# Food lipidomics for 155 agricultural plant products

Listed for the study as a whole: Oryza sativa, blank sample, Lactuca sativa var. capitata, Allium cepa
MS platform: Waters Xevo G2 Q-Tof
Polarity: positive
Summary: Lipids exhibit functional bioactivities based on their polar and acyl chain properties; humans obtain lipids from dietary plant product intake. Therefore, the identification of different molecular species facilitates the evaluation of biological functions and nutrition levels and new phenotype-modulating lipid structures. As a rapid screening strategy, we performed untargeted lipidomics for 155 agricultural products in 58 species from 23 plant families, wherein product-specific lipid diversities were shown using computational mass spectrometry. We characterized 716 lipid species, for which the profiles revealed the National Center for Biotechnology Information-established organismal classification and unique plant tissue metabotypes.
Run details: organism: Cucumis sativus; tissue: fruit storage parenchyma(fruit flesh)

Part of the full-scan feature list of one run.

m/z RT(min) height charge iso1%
129.102 0.05 3.7e2 - -
144.984 0.07 5.8e2 - -
182.988 0.07 3.9e2 - -
170.124 0.08 4.3e2 - -
158.157 0.08 3.7e2 - -
207.159 0.09 4.8e2 - -
139.116 0.10 3.5e2 - -
197.000 0.10 5.3e2 - -
170.129 0.10 8.5e2 - -
188.959 0.13 8.0e2 - -
129.104 0.14 3.8e2 - -
155.973 0.14 3.5e2 - -
207.161 0.15 3.2e2 - -
155.112 0.15 5.4e2 - -
170.126 0.16 5.8e2 - -
129.100 0.17 4.1e2 - -
149.024 0.17 3.6e2 - -
392.291 0.18 3.7e2 - -
227.201 0.19 6.3e2 - -
199.170 0.20 5.1e2 - -
182.986 0.20 4.5e2 - -
146.984 0.21 6.5e2 - -
195.178 0.21 4.2e2 - -
172.172 0.21 3.8e2 - -
149.929 0.22 1.1e3 - -
147.933 0.22 9.4e2 - -
169.134 0.22 3.5e2 - -
188.961 0.23 5.5e2 - -
129.054 0.25 4.3e2 - -
258.116 0.25 3.5e2 - -
222.991 0.26 1.1e3 - -
104.109 0.26 8.3e2 - -
184.084 0.26 6.9e2 - -
121.066 0.26 4.6e2 - -
130.160 0.26 4.0e2 - -
273.055 0.26 3.8e2 - -
130.088 0.28 1.3e3 - -
120.083 0.28 1.1e3 - -
238.092 0.28 1.1e3 - -
187.098 0.28 9.1e2 - -
